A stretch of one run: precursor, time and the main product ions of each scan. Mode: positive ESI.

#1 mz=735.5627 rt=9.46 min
big peaks (above 30% of base peak): 227.2019
mid-size peaks (5-30%): 115.1279	186.1190	199.1728	229.2057	255.2348	272.7020	301.2239	403.2996	733.5508

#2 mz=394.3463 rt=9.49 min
big peaks (above 30% of base peak): 394.3477
mid-size peaks (5-30%): 90.9781	156.0524	165.0697	205.2575	226.9526	227.2044	263.0939	324.2581	360.2362

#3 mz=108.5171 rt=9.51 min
big peaks (above 30% of base peak): 108.5183
mid-size peaks (5-30%): 107.9660

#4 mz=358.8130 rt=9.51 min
big peaks (above 30% of base peak): 119.0679	190.9010	191.9045	247.2240	314.2728	314.7558	356.1495
mid-size peaks (5-30%): 162.9055	184.8953	290.8292

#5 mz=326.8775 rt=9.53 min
big peaks (above 30% of base peak): 90.9733	158.9668	230.8803	234.8939	235.8948	236.9030	251.9473	261.8927	279.9061	325.2460

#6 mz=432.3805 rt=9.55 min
big peaks (above 30% of base peak): 432.3819
mid-size peaks (5-30%): 180.1411	184.8948	203.0330	206.8933	226.9551	244.2323	344.7728	365.1344	415.2579

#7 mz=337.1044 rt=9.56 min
big peaks (above 30% of base peak): 226.9523	337.1068
mid-size peaks (5-30%): 151.0954	181.0869	190.9061	249.9162	252.8728	317.2436	319.1621	335.2276

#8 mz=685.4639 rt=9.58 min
big peaks (above 30% of base peak): 683.5349	685.4636
mid-size peaks (5-30%): 117.0935	131.0656	158.9588	206.8896	216.9250	275.9450	358.8233	410.8477

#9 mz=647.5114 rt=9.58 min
big peaks (above 30% of base peak): 199.1765	227.2020	255.2357	256.2382	282.8232	314.8229	338.8336	340.8163	449.3579	640.4503

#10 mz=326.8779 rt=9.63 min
big peaks (above 30% of base peak): 90.9759	158.9626	162.9105	218.7469	230.0384	232.9147	233.9018	239.1574	261.8918	325.2600

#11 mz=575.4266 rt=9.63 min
big peaks (above 30% of base peak): 199.1705	227.1968	227.2458	255.2301	283.2589	450.7956	483.8253	548.2226	572.4562	573.3980

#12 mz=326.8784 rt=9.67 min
big peaks (above 30% of base peak): 90.9757	158.9644	190.0200	215.8896	251.9065	262.8903	287.1759	324.9165	325.2642
mid-size peaks (5-30%): 264.8958

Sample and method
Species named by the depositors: Homo sapiens
Instrument: maXis
Preparation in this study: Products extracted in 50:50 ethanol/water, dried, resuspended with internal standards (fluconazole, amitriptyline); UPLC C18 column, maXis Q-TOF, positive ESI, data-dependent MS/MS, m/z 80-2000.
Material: personal beauty product
Method: UPLC-Q-TOF maXis positive mode
Title: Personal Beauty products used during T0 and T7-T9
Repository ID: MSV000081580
